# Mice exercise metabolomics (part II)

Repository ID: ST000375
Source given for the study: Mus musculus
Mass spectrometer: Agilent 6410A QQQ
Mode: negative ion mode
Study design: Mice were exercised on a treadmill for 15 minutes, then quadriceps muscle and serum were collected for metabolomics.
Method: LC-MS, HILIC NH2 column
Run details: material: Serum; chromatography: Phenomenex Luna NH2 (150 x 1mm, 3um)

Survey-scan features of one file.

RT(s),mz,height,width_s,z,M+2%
1535,335.905,2.4e3,84,-,-
1538,172.961,2.3e4,95,-,-
1538,286.915,1.2e4,47,-,-
1539,154.951,1.2e4,59,-,-
1539,210.935,6.6e3,67,-,-
1543,174.958,2.2e3,32,-,-
1544,257.928,2.7e3,81,-,-
1553,232.928,2.1e4,66,-,-
1554,234.926,3.2e3,38,-,-
1558,310.904,2.2e3,53,-,-
1559,337.901,2.3e3,83,-,-
1563,173.961,2.6e3,67,-,-
1564,208.938,1.5e4,92,-,-
1564,981.019,1.1e4,350,-,-
1565,207.072,6.0e3,66,-,-
1565,292.895,3.2e3,50,-,-
1569,233.929,3.4e3,16,-,-
1575,234.928,3.1e3,31,-,-
1575,364.893,2.9e3,98,1,-
1576,314.913,2.6e3,20,-,-
1576,310.908,2.2e3,9,-,-
1577,286.917,1.2e4,31,-,-
1581,208.941,1.5e4,9,1,-
1582,288.914,6.1e3,31,-,-
1582,233.930,3.8e3,58,-,-
1582,335.906,2.3e3,35,-,-
1584,312.911,5.3e3,105,1,-
1589,330.923,4.0e3,28,-,-
1590,258.927,8.7e3,37,-,-
1591,292.898,3.0e3,37,-,-
1596,174.960,2.5e3,33,-,-
1603,208.939,1.8e4,14,-,-
1605,210.937,7.0e3,18,-,-
1607,286.919,1.1e4,14,-,-
1607,173.963,2.8e3,57,-,-
1608,288.920,5.3e3,9,-,-
1610,172.966,2.4e4,14,-,-
1610,487.288,3.6e3,47,-,-
1610,197.813,2.8e3,18,-,-
1610,489.283,2.2e3,48,-,-
1613,208.943,1.8e4,14,-,-
1614,232.934,1.9e4,8,-,-
1614,258.930,5.0e3,12,-,-
1614,235.190,2.8e3,14,-,-
1614,503.280,2.3e3,33,1,46
1615,210.939,7.9e3,5,-,-
1615,255.829,2.9e3,20,-,-
1615,433.301,2.6e3,33,-,-
1619,235.186,2.7e3,20,-,-
1619,197.813,2.3e3,20,-,-
1621,227.211,3.0e3,10,-,-
1622,136.942,3.2e3,31,-,-
1622,227.206,2.6e3,6,-,-
1623,255.237,6.3e3,20,-,-
1623,119.033,2.2e3,18,-,-
1625,154.954,7.9e3,26,-,-
1626,248.979,2.4e4,6,-,-
1627,1157.815,3.7e3,8,-,-
1629,207.073,8.8e3,6,-,-
1631,247.047,7.1e3,120,1,-
1631,249.039,3.8e3,15,-,-
1632,176.051,2.2e3,20,-,-
1635,207.076,8.6e3,18,-,-
1639,157.129,2.3e3,31,-,-
1640,234.931,3.4e3,7,-,-
1641,233.933,3.0e3,9,-,-
1643,286.918,1.2e4,22,-,-
1645,232.930,2.0e4,35,-,-
1645,119.033,2.2e3,24,-,-
1647,175.049,1.5e4,35,-,-
1648,208.940,1.8e4,31,-,-
1648,210.937,8.1e3,42,-,-
1648,288.914,5.8e3,64,-,-
1650,287.917,2.4e3,84,-,-
1652,154.952,6.4e3,24,-,-
1656,172.963,1.2e4,47,-,-
1656,136.941,2.2e3,47,-,-
1658,336.903,3.0e3,60,-,-
1658,283.269,2.6e3,66,1,-
1659,234.927,3.2e3,28,-,-
1659,233.930,3.1e3,43,-,-
1659,265.152,2.7e3,27,-,-
1662,157.128,2.7e3,47,-,-
1663,255.238,4.8e3,29,-,-
1666,210.936,7.7e3,39,-,-
1671,207.074,9.7e3,24,-,-
1681,154.954,5.7e3,10,-,-
1685,288.914,5.2e3,15,-,-
1685,119.035,2.6e3,24,-,-
1685,234.926,2.6e3,15,-,-
1685,272.890,2.4e3,31,-,-
1687,175.049,1.5e4,34,1,7
1687,286.918,1.0e4,10,-,-
1687,207.076,9.6e3,10,-,-
1690,258.926,4.0e3,46,-,-
1690,336.904,3.1e3,31,-,-
1691,249.042,3.2e3,17,-,-
1691,312.911,2.8e3,9,-,-
1692,248.976,3.7e3,15,-,-
1694,312.913,3.1e3,60,-,-
